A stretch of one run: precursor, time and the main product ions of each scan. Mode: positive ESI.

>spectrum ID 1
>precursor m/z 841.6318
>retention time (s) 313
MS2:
    414.300[100]
    356.293[33]
    415.299[21]
    432.310[17]
    339.262[15]
    414.251[14]
    472.308[10]
    374.307[9]
    450.322[8]
    472.266[8]
    391.218[8]
    357.294[8]
    433.316[6]
    392.246[6]

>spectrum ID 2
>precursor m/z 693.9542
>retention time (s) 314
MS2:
    414.299[100]
    488.265[38]
    415.301[30]
    506.277[28]
    432.307[17]
    339.267[9]
    489.272[8]
    507.288[8]
    469.290[5]
    450.318[5]
    433.312[5]
    416.299[5]
    469.804[5]
    451.329[4]

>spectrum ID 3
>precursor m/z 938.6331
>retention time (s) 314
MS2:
    489.316[100]
    472.302[85]
    414.299[52]
    490.323[33]
    473.306[29]
    486.316[27]
    415.300[19]
    432.310[14]
    485.306[14]
    487.317[12]
    488.277[12]
    484.299[11]
    450.320[7]
    413.296[5]

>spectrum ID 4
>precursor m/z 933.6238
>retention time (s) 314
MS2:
    484.301[100]
    414.299[87]
    472.303[72]
    486.319[67]
    415.302[31]
    485.306[31]
    432.313[28]
    450.324[26]
    489.316[25]
    487.320[19]
    413.302[19]
    431.312[18]
    473.309[16]
    484.357[15]

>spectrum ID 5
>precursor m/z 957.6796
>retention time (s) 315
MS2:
    414.298[100]
    454.331[38]
    452.315[33]
    470.324[29]
    415.300[26]
    472.299[23]
    472.340[22]
    489.319[20]
    432.308[17]
    471.326[17]
    450.316[14]
    453.318[13]
    339.266[13]
    455.335[11]

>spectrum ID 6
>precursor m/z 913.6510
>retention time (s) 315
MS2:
    414.298[100]
    428.314[40]
    432.309[27]
    450.320[23]
    415.301[21]
    429.318[12]
    339.267[10]
    446.324[10]
    433.312[6]
    464.333[6]
    451.324[4]
    321.256[4]
    412.282[3]
    430.304[3]

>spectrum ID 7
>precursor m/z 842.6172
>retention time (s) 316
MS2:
    414.299[100]
    415.302[30]
    432.309[20]
    339.268[11]
    450.320[10]
    416.305[5]
    433.308[4]
    451.323[3]
    340.272[3]
    215.183[3]
    321.255[3]

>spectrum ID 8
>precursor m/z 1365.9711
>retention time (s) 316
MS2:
    450.320[100]
    472.304[34]
    464.335[33]
    451.323[30]
    414.298[26]
    432.308[25]
    899.642[12]
    921.623[12]
    465.338[11]
    428.315[10]
    937.587[10]
    446.324[9]
    433.310[8]
    415.302[7]

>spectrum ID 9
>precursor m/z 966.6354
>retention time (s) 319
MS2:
    414.298[100]
    415.302[29]
    432.308[28]
    450.319[22]
    433.313[8]
    451.324[7]
    339.268[6]
    416.304[5]
    340.272[2]

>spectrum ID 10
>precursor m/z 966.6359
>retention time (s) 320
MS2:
    414.298[100]
    415.302[30]
    432.309[27]
    450.319[20]
    433.311[8]
    339.266[7]
    451.322[5]
    416.306[4]
    321.258[2]

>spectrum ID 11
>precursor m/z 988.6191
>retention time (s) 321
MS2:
    472.303[100]
    414.298[28]
    473.306[27]
    441.331[17]
    415.299[11]
    432.303[7]
    383.333[6]
    450.323[5]
    474.305[4]
    454.292[4]
    442.336[3]
    433.311[3]
    481.297[3]
    339.269[3]

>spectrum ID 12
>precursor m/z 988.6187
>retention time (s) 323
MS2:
    472.301[100]
    414.298[50]
    473.303[30]
    441.331[15]
    415.306[12]
    432.308[12]
    383.327[12]
    450.314[10]
    474.305[7]
    481.300[7]
    454.289[6]
    365.316[5]
    442.339[5]
    542.350[4]

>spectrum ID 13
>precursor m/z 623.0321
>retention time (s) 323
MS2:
    540.005[100]
    623.033[89]
    558.014[40]
    477.989[34]
    393.972[24]
    455.988[22]
    475.998[22]
    331.954[14]
    413.975[14]
    415.969[13]
    541.003[13]
    351.960[11]
    289.946[8]
    457.983[7]

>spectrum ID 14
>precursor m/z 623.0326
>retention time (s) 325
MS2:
    623.033[100]
    540.005[93]
    477.989[37]
    558.018[32]
    393.971[25]
    475.994[23]
    455.987[20]
    415.969[15]
    413.976[13]
    331.953[12]
    541.008[11]
    351.960[11]
    289.943[9]
    255.211[7]

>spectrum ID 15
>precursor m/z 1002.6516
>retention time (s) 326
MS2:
    414.298[100]
    415.305[32]
    432.313[24]
    450.317[12]
    339.263[7]
    472.306[5]
    555.264[5]
    431.310[4]
    573.272[4]
    416.304[4]
    433.302[4]
    321.252[3]
    415.243[3]
    340.272[3]

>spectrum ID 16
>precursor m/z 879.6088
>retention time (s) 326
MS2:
    414.298[100]
    415.300[32]
    432.309[17]
    339.270[11]
    412.282[8]
    450.324[8]
    416.306[5]
    433.310[5]
    472.293[5]
    430.291[4]
    414.209[4]
    340.265[4]
    415.214[3]
    413.280[2]

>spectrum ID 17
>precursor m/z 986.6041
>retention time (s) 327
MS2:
    414.298[100]
    415.302[29]
    432.309[21]
    450.318[14]
    339.268[10]
    472.304[8]
    433.313[6]
    459.345[5]
    416.307[5]
    451.325[4]
    539.299[3]
    473.307[3]
    321.257[3]
    441.332[2]

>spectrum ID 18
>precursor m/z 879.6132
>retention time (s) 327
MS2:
    414.297[100]
    415.302[31]
    432.309[15]
    339.274[13]
    412.276[10]
    472.301[8]
    412.230[7]
    450.323[6]
    430.282[6]
    321.254[6]
    432.261[5]
    416.279[5]
    433.315[5]
    413.260[4]

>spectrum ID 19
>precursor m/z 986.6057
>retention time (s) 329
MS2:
    414.298[100]
    415.300[29]
    432.308[18]
    450.319[14]
    339.267[8]
    472.303[7]
    433.307[6]
    428.314[5]
    416.304[5]
    451.321[3]
    321.255[3]
    340.271[2]
    459.344[2]

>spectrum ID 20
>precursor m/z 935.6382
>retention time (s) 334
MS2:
    486.317[100]
    472.300[48]
    487.319[31]
    473.303[15]
    414.302[12]
    488.298[9]
    184.075[8]
    415.306[5]
    470.289[5]
    487.250[5]
    474.314[5]
    472.233[4]
    428.322[3]
    506.295[2]

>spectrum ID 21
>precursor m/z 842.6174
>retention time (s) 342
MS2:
    414.298[100]
    415.302[29]
    432.308[16]
    339.269[15]
    450.317[8]
    215.182[5]
    416.312[5]
    340.259[5]
    433.314[5]
    414.201[4]
    321.263[4]
    201.164[3]
    451.308[2]
    135.116[2]

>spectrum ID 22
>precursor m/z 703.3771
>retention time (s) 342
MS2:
    703.382[100]
    184.073[9]
    472.305[6]
    414.303[6]
    506.276[6]
    644.013[5]
    488.278[5]
    415.296[4]
    486.328[4]
    529.348[3]
    341.275[3]
    135.118[3]
    304.184[3]
    490.282[2]

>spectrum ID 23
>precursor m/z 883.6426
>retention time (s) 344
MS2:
    414.298[100]
    415.301[28]
    432.309[19]
    450.320[11]
    416.311[10]
    339.266[8]
    433.312[5]
    321.257[3]
    451.322[3]
    340.272[2]
    417.316[2]

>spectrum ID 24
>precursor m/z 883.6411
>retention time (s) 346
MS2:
    414.298[100]
    416.312[32]
    415.302[31]
    432.307[19]
    450.320[11]
    417.315[9]
    339.267[9]
    433.310[6]
    341.282[4]
    434.322[3]
    321.257[3]
    323.272[3]
    451.322[2]

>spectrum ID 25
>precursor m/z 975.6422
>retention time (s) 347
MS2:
    542.320[100]
    483.249[48]
    104.110[45]
    184.074[35]
    544.335[34]
    543.323[33]
    520.339[28]
    521.337[26]
    484.252[12]
    522.347[9]
    545.334[5]
    146.982[4]
    416.316[4]
    518.320[4]

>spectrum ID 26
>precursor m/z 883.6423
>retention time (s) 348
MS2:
    414.298[100]
    415.303[26]
    432.311[18]
    416.307[11]
    450.320[9]
    339.263[7]
    433.310[5]
    321.250[3]
    417.316[3]

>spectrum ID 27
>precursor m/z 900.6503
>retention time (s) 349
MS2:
    414.299[100]
    415.302[28]
    432.311[20]
    472.302[13]
    450.322[11]
    339.267[9]
    416.312[7]
    433.314[6]
    451.324[5]
    321.259[3]
    340.269[3]
    415.232[3]
    518.329[2]

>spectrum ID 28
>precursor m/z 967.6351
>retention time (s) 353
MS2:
    518.318[100]
    459.247[26]
    519.323[26]
    104.110[15]
    496.336[8]
    460.248[7]
    520.327[5]
    184.074[2]
    497.333[2]

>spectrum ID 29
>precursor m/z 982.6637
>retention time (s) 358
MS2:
    518.320[100]
    459.247[32]
    104.109[30]
    519.315[22]
    184.075[20]
    414.302[20]
    499.339[10]
    544.331[9]
    494.284[8]
    432.308[8]
    520.331[8]
    509.324[6]
    522.345[6]
    545.337[6]

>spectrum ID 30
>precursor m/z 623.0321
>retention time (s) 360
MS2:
    623.033[100]
    540.005[90]
    477.988[36]
    558.016[29]
    475.995[26]
    393.970[21]
    413.974[19]
    455.986[18]
    415.973[16]
    541.009[12]
    331.953[11]
    539.919[7]
    353.955[7]
    351.957[7]

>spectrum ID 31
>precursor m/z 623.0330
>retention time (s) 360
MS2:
    540.007[100]
    623.029[84]
    477.989[39]
    558.019[33]
    475.993[25]
    393.968[20]
    413.975[16]
    331.953[15]
    415.975[15]
    455.987[15]
    541.005[11]
    351.955[9]
    413.335[8]
    289.941[7]

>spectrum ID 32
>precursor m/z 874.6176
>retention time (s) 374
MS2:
    427.281[100]
    470.323[31]
    428.287[28]
    471.326[12]
    413.300[11]
    429.283[8]
    486.319[7]
    414.305[5]
    472.302[4]
    422.219[4]
    421.214[3]
    483.307[3]
    486.274[3]
    415.309[2]

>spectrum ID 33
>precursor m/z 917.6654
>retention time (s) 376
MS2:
    470.322[100]
    472.305[36]
    471.319[31]
    423.323[6]
    473.311[5]
    456.305[5]
    441.311[4]
    414.303[4]
    469.319[4]
    442.338[4]
    203.181[4]
    177.167[4]
    221.152[3]
    459.348[3]

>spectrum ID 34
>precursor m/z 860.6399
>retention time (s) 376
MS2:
    470.322[100]
    413.298[67]
    471.327[28]
    414.304[18]
    472.298[11]
    415.304[7]
    471.271[6]
    470.196[5]
    473.309[5]
    413.198[3]
    427.267[3]
    413.163[2]

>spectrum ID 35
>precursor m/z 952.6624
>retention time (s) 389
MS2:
    546.353[100]
    487.275[46]
    547.354[30]
    104.111[23]
    488.281[12]
    548.361[6]
    135.002[3]
    105.117[3]
    489.276[2]
    429.297[2]
    489.254[2]

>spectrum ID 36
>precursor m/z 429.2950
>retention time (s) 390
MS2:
    429.296[100]
    145.102[2]
    227.176[1]
    213.162[1]
    147.117[1]
    321.256[1]
    175.148[1]
    158.084[1]
    161.136[1]
    171.116[1]
    339.264[1]
    159.124[1]
    95.092[1]
    201.165[1]

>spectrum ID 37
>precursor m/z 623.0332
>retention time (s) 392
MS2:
    540.005[100]
    623.034[85]
    477.988[37]
    558.021[30]
    393.969[20]
    475.991[18]
    413.975[16]
    455.984[15]
    415.971[13]
    331.952[11]
    541.005[9]
    351.960[9]
    329.956[8]
    478.989[6]

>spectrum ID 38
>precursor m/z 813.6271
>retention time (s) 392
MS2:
    371.294[100]
    184.073[32]
    372.295[23]
    321.249[9]
    135.120[7]
    339.273[6]
    407.284[5]
    339.249[5]
    367.299[5]
    209.150[4]
    243.212[4]
    371.220[4]
    494.288[4]
    235.172[4]

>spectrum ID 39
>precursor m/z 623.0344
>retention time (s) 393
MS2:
    540.004[100]
    623.031[84]
    477.990[41]
    558.016[31]
    475.993[26]
    393.970[24]
    455.987[22]
    413.977[19]
    415.974[17]
    541.011[15]
    331.952[15]
    289.941[10]
    457.985[8]
    351.958[7]

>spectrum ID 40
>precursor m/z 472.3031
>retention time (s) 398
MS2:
    472.300[100]
    454.284[11]
    397.270[10]
    455.291[5]
    135.121[4]
    398.263[3]
    107.094[3]
    187.144[3]
    469.342[2]
    429.297[2]
    470.321[2]
    470.292[2]
    327.239[2]
    197.125[2]

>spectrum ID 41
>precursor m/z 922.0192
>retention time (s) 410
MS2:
    922.014[100]
    472.306[68]
    473.307[24]
    414.296[14]
    301.146[10]
    301.121[10]
    415.300[10]
    494.300[9]
    184.072[8]
    208.880[6]
    789.995[6]
    185.108[6]
    724.966[6]
    471.342[6]

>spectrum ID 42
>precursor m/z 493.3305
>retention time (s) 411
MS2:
    493.330[100]
    184.074[93]
    104.110[13]
    185.080[6]
    478.320[6]
    143.015[5]
    125.004[5]
    185.142[4]
    268.304[4]
    362.911[4]
    491.372[4]
    135.124[4]
    171.129[4]

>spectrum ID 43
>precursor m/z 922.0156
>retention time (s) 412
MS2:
    922.020[100]
    472.299[46]
    473.304[17]
    301.140[13]
    184.077[12]
    493.341[11]
    453.333[11]
    494.155[8]
    427.347[6]
    333.232[6]
    453.264[6]
    425.344[6]
    215.179[6]
    104.109[5]

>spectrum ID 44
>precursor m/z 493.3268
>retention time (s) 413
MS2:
    493.327[100]
    184.075[99]
    104.111[17]
    140.068[11]
    313.267[11]
    125.003[11]
    490.331[6]
    147.114[6]
    330.102[5]
    449.221[5]
    258.105[5]
    437.169[5]
    236.197[4]
    271.065[4]

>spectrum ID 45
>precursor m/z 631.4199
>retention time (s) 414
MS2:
    199.023[100]
    631.414[40]
    455.391[17]
    163.004[10]
    629.396[10]
    494.303[7]
    200.031[6]
    456.375[6]
    201.027[6]
    453.350[5]
    198.953[4]
    181.009[4]
    498.403[4]
    184.072[4]

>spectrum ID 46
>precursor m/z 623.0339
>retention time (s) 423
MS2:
    623.036[100]
    540.008[100]
    477.987[37]
    393.971[30]
    558.018[30]
    475.992[27]
    413.974[21]
    455.987[20]
    541.008[16]
    331.953[15]
    415.970[15]
    289.949[11]
    351.966[10]
    291.940[9]

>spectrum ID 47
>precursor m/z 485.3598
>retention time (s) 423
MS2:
    485.357[100]
    483.344[7]
    191.119[3]
    234.166[3]

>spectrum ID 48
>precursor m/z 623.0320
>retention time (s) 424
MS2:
    540.005[100]
    623.033[86]
    558.013[34]
    477.990[32]
    475.994[26]
    455.987[19]
    393.973[16]
    415.967[15]
    413.970[13]
    541.008[12]
    331.949[11]
    351.960[10]
    559.014[8]
    289.942[7]

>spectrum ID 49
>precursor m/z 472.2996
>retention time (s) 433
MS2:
    472.299[100]
    454.288[10]
    397.264[6]
    455.263[3]
    111.126[3]
    470.291[3]
    195.160[3]
    398.277[3]
    469.301[3]
    213.167[3]
    140.068[3]
    349.211[3]
    429.240[3]
    122.103[3]

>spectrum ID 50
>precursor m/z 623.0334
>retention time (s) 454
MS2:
    623.030[100]
    540.004[98]
    477.992[43]
    558.016[34]
    455.989[29]
    475.992[21]
    393.966[21]
    413.978[18]
    541.004[15]
    415.970[15]
    331.953[14]
    351.958[13]
    457.988[8]
    333.944[8]

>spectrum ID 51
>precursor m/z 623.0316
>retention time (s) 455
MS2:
    540.006[100]
    623.033[93]
    477.985[43]
    558.017[32]
    455.988[27]
    393.972[25]
    475.994[20]
    415.971[19]
    331.953[15]
    541.008[11]
    413.973[11]
    351.960[10]
    333.951[9]
    269.939[8]

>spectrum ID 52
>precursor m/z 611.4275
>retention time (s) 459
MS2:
    611.430[100]
    327.226[27]
    328.231[8]
    609.275[7]
    494.280[6]
    125.025[4]
    550.251[4]
    200.955[4]
    495.288[4]
    551.250[3]
    608.369[3]
    201.045[3]
    163.145[2]
    494.243[2]

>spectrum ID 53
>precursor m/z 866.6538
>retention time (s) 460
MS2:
    414.299[100]
    363.299[34]
    381.309[31]
    415.303[25]
    432.310[20]
    339.272[12]
    364.303[10]
    382.315[10]
    450.322[10]
    321.252[8]
    830.620[8]
    251.182[8]
    416.285[6]
    252.163[5]

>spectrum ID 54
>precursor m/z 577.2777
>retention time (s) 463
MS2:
    577.273[100]
    203.075[18]
    521.219[16]
    447.144[13]
    135.003[13]
    355.178[11]
    460.238[9]
    459.241[7]
    199.024[7]
    373.198[6]
    522.194[6]
    152.036[6]
    218.094[6]
    181.018[5]

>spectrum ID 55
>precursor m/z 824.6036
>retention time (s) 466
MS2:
    414.296[100]
    184.073[56]
    415.307[37]
    339.274[18]
    357.275[13]
    756.544[8]
    340.273[8]
    322.260[8]
    158.077[6]
    146.979[6]
    357.220[5]
    280.184[5]
    432.311[5]
    573.487[5]

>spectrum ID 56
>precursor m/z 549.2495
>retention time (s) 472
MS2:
    549.247[100]
    489.236[10]
    490.237[6]
    462.247[5]
    503.239[5]
    494.278[4]
    461.192[4]
    506.263[4]
    521.256[4]
    446.242[3]
    477.261[3]
    461.244[3]
    184.077[3]
    503.187[3]

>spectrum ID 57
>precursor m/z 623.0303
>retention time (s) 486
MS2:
    540.009[100]
    623.029[71]
    477.986[36]
    558.018[25]
    415.972[23]
    393.968[21]
    475.991[18]
    413.978[15]
    541.009[10]
    455.982[10]
    331.940[10]
    204.976[10]
    351.959[9]
    289.951[9]

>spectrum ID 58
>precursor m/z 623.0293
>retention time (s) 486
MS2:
    540.005[100]
    623.033[77]
    477.988[50]
    558.016[29]
    393.971[27]
    475.993[25]
    455.987[25]
    413.977[17]
    331.958[17]
    351.952[14]
    415.961[13]
    457.986[12]
    125.994[11]
    289.939[11]

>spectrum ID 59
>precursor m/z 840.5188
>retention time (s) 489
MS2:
    184.076[100]
    146.986[44]
    782.561[23]
    599.493[18]
    723.476[17]
    185.076[16]
    226.958[16]
    783.579[13]
    577.515[10]
    164.996[9]
    362.929[9]
    599.400[8]
    723.367[7]
    368.879[7]

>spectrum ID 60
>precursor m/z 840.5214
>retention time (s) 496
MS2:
    184.073[100]
    146.984[28]
    782.578[23]
    600.501[12]
    599.463[11]
    723.497[10]
    184.028[9]
    783.561[9]
    185.081[8]
    226.954[7]
    724.497[7]
    599.502[7]
    362.928[6]
    352.911[5]

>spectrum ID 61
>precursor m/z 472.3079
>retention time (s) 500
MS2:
    472.302[100]
    200.954[11]
    454.283[9]
    397.272[9]
    455.296[6]
    454.248[4]
    398.266[3]
    135.007[3]
    470.334[2]

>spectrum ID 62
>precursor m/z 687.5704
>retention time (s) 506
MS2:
    319.223[100]
    687.571[51]
    184.076[46]
    320.227[17]
    494.277[9]
    319.139[8]
    226.949[8]
    321.246[7]
    185.069[7]
    194.183[5]
    603.945[5]
    495.307[5]
    147.125[5]
    216.936[5]

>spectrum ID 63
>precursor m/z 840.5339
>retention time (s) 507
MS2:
    184.075[100]
    782.563[23]
    226.956[16]
    146.984[15]
    185.075[12]
    723.494[12]
    362.925[11]
    599.499[10]
    783.565[9]
    724.493[6]
    577.504[6]
    600.509[5]
    578.484[4]
    723.422[4]

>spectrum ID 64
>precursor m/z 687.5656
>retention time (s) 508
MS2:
    319.224[100]
    184.077[30]
    687.571[25]
    320.219[24]
    494.293[8]
    158.961[5]
    147.122[5]
    321.228[4]
    125.003[4]
    685.354[4]
    219.936[3]
    226.949[3]
    121.106[3]
    320.169[3]

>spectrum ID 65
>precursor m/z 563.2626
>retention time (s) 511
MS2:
    563.263[100]
    503.237[17]
    489.226[15]
    504.249[10]
    494.289[10]
    535.268[9]
    158.965[6]
    475.237[5]
    490.233[5]
    495.272[4]
    184.889[3]
    226.957[3]
    536.243[3]
    462.234[3]

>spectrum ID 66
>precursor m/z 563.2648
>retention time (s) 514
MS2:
    563.263[100]
    494.287[40]
    503.233[26]
    489.239[19]
    495.296[17]
    226.952[16]
    494.233[13]
    158.967[10]
    536.283[10]
    535.266[9]
    504.252[9]
    490.234[9]
    507.275[9]
    561.356[8]

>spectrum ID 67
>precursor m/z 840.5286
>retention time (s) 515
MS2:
    184.074[100]
    146.984[33]
    226.953[27]
    783.573[17]
    782.579[15]
    723.501[9]
    421.222[8]
    362.930[7]
    185.078[7]
    577.502[7]
    599.495[6]
    724.506[6]
    723.451[5]
    711.370[5]

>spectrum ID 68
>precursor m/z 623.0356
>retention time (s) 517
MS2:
    540.005[100]
    623.038[77]
    558.015[45]
    477.988[31]
    475.992[28]
    393.967[27]
    455.981[26]
    415.985[15]
    413.988[13]
    351.962[13]
    539.933[11]
    413.956[11]
    541.006[11]
    216.924[10]

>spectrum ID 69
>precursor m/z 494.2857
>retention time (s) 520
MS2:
    494.282[100]
    268.294[16]
    363.794[9]
    336.798[7]
    184.069[7]
    354.800[7]
    426.805[6]
    184.889[5]
    311.855[5]
    216.862[5]

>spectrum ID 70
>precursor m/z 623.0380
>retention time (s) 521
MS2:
    623.032[100]
    540.004[74]
    477.995[40]
    558.015[25]
    475.995[21]
    393.973[19]
    331.952[16]
    455.982[15]
    415.972[15]
    413.978[15]
    541.007[11]
    289.994[9]
    457.983[9]
    216.924[8]

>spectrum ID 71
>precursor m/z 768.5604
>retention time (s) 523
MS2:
    184.075[100]
    146.985[49]
    226.946[35]
    200.947[19]
    185.077[17]
    494.274[14]
    495.292[11]
    587.504[11]
    164.008[11]
    158.965[10]
    244.966[10]
    362.917[10]
    723.482[10]
    565.520[9]

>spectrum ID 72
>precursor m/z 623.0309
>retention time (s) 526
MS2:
    540.009[100]
    623.037[78]
    477.988[55]
    393.969[40]
    558.016[38]
    455.986[30]
    541.021[29]
    475.991[27]
    415.961[22]
    331.951[18]
    226.950[17]
    413.973[16]
    269.931[12]
    289.946[11]

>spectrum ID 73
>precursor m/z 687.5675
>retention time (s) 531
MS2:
    319.226[100]
    320.226[16]
    184.079[10]
    494.278[10]
    200.960[9]
    494.233[9]
    158.967[8]
    495.298[7]
    218.917[7]
    226.958[6]
    685.403[6]
    146.985[5]
    164.924[5]
    469.343[4]

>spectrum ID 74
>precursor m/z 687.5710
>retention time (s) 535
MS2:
    319.215[100]
    687.566[35]
    320.230[19]
    494.267[18]
    226.954[14]
    218.917[11]
    320.193[9]
    321.219[9]
    208.883[9]
    685.423[9]
    200.951[6]
    495.280[6]
    470.284[6]
    176.065[6]

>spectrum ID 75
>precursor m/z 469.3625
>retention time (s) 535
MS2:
    397.267[100]
    454.286[78]
    454.246[49]
    184.890[41]
    200.951[32]

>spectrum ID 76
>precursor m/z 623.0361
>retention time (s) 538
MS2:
    540.008[100]
    226.955[30]
    331.955[30]
    477.993[25]
    558.010[24]
    413.977[23]
    475.994[16]
    393.983[15]
    216.925[15]
    494.290[15]
    351.957[14]
    415.974[14]
    539.940[12]
    289.950[11]

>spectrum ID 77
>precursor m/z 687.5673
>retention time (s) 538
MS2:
    319.225[100]
    687.572[52]
    494.274[31]
    226.954[21]
    685.431[19]
    320.221[18]
    321.242[17]
    216.916[14]
    495.299[9]
    184.080[8]
    162.043[7]
    218.905[7]
    200.934[7]
    494.221[7]

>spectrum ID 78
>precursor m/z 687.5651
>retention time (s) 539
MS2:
    319.223[100]
    687.567[33]
    494.276[19]
    320.231[17]
    158.965[10]
    495.294[9]
    216.924[8]
    685.451[7]
    291.917[7]
    226.944[7]
    321.215[7]
    270.978[6]
    491.892[5]
    218.196[5]

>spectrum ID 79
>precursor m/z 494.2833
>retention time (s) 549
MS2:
    494.283[100]
    184.891[9]
    243.850[5]
    244.847[5]
    381.801[5]
    158.960[4]
    226.882[4]
    206.157[4]

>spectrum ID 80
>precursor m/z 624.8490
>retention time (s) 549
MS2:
    622.028[100]
    623.037[19]
    158.968[16]
    226.951[15]
    539.994[14]
    216.923[11]
    477.990[7]
    558.009[6]
    475.992[6]
    218.917[5]
    331.945[5]
    415.974[5]
    413.974[5]
    393.972[4]

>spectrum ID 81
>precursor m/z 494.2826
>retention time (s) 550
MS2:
    494.284[100]
    184.888[12]
    135.004[5]
    222.977[5]
    185.881[5]
    242.851[4]
    184.072[4]
    426.797[4]
    158.959[4]
    268.296[4]
    492.260[3]
    178.890[3]
    336.814[3]
    385.345[3]

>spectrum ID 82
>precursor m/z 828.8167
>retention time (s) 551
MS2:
    226.949[100]
    216.924[52]
    352.900[33]
    158.966[26]
    200.955[18]
    146.988[16]
    218.920[15]
    420.888[15]
    362.934[14]
    336.918[11]
    494.255[9]
    354.899[8]
    494.283[7]
    494.833[7]

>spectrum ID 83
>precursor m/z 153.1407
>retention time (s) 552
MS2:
    153.142[100]
    96.086[14]
    125.108[12]
    136.099[4]
    111.097[4]

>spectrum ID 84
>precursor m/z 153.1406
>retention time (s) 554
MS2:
    153.139[100]
    96.088[12]
    125.119[5]
    111.097[4]
    113.105[4]

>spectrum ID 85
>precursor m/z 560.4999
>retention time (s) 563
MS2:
    560.498[100]
    494.281[99]
    158.967[28]
    218.920[24]
    495.292[24]
    494.215[17]
    226.955[17]
    494.162[12]
    200.954[8]
    495.225[7]
    216.920[6]
    496.269[5]
    128.959[5]
    134.997[5]

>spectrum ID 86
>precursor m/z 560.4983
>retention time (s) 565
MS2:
    560.498[100]
    494.285[67]
    495.281[14]
    226.954[14]
    216.927[8]
    218.920[6]
    558.520[6]
    495.197[4]
    496.326[4]
    154.993[4]
    135.004[4]
    269.018[3]
    494.357[3]
    272.977[3]

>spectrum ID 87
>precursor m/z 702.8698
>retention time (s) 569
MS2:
    226.954[100]
    158.967[56]
    200.955[13]
    227.951[12]
    362.933[8]
    232.902[7]
    494.286[7]
    569.363[6]
    176.070[5]
    294.953[5]
    496.308[5]
    226.883[4]
    164.907[4]
    495.257[4]

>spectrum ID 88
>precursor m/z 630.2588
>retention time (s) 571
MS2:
    494.287[100]
    226.943[20]
    494.230[17]
    495.287[16]
    158.958[13]
    200.948[7]
    561.554[6]
    494.152[5]
    496.297[5]
    134.999[5]
    218.913[5]
    190.919[5]
    560.522[4]
    162.053[4]

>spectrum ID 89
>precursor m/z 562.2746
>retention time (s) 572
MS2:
    494.283[100]
    495.259[31]
    495.281[28]
    496.298[11]
    218.917[11]
    560.488[10]
    216.924[10]
    226.949[10]
    559.495[9]
    135.004[8]
    200.941[6]
    495.214[6]
    494.103[5]

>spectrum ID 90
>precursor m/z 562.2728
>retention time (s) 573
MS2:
    494.285[100]
    495.291[24]
    184.887[16]
    495.238[14]
    158.970[12]
    559.518[11]
    226.959[9]
    492.271[7]
    216.918[7]
    560.503[6]
    289.861[6]
    494.179[6]
    560.397[5]
    218.918[5]

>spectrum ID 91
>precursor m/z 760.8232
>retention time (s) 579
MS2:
    184.076[100]
    226.952[53]
    216.924[30]
    158.965[15]
    218.919[13]
    185.080[8]
    200.955[7]
    352.909[7]
    352.891[6]
    294.936[6]
    494.266[5]
    420.887[5]
    362.932[4]
    227.951[4]

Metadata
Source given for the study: animalia
Mass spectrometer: maXis
Preparation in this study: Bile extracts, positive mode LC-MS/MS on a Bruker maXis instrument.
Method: positive mode LC-MS/MS, maXis
Material: bile
Data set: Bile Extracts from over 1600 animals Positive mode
